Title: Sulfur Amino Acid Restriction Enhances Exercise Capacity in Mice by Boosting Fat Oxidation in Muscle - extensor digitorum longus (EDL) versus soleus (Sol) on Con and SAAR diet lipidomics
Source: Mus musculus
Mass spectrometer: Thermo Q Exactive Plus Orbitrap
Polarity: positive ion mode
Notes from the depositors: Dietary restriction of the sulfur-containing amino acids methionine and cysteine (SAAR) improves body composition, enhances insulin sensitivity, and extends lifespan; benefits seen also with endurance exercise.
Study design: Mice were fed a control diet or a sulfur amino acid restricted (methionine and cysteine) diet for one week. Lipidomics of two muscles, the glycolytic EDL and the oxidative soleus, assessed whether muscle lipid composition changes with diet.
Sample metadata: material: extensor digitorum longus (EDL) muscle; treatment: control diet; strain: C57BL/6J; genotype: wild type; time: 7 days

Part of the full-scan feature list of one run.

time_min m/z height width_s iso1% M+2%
12.83 340.357 2.7e6 10 20 -
12.87 904.591 9.0e6 11 51 17
12.87 887.564 3.6e6 11 53 13
12.87 781.547 3.1e6 4 18 -
12.87 627.534 3.0e6 11 47 12
12.90 778.538 1.7e8 11 49 -
12.90 730.538 8.5e7 17 45 11
12.90 800.519 6.5e6 11 50 -
12.90 752.520 3.1e6 17 41 -
12.97 754.538 4.6e7 11 46 12
12.97 828.553 2.1e7 14 53 15
12.97 696.475 2.6e6 10 46 14
12.99 712.470 1.0e7 8 46 11
13.01 429.372 4.3e6 8 33 3
13.04 836.543 2.0e7 10 49 13
13.04 718.538 8.5e6 10 42 10
13.08 665.655 1.8e7 12 44 10
13.10 826.534 9.1e6 15 49 -
13.13 804.554 3.0e8 14 51 -
13.13 703.575 9.9e7 10 45 10
13.13 807.561 7.8e6 12 14 -
13.15 736.491 5.1e6 11 49 12
13.15 695.443 4.6e6 11 38 11
13.17 780.553 8.1e7 21 48 -
13.17 786.506 7.5e6 12 48 15
13.22 685.624 8.1e7 12 51 12
13.22 707.604 4.8e6 11 47 10
13.22 784.728 4.7e6 11 49 24
13.22 667.612 3.8e6 12 48 14
13.22 758.712 3.5e6 14 59 13
13.22 702.650 3.3e6 11 51 11
13.22 772.728 3.1e6 12 59 12
13.27 531.408 9.1e6 11 33 6
13.27 728.519 7.3e6 10 39 -
13.29 706.538 1.9e8 11 42 11
13.31 756.553 1.2e8 18 47 13
13.31 421.284 1.3e7 8 26 3
13.34 878.569 9.1e6 8 51 19
13.36 792.553 3.9e7 10 48 13
13.38 762.506 3.7e7 10 47 13
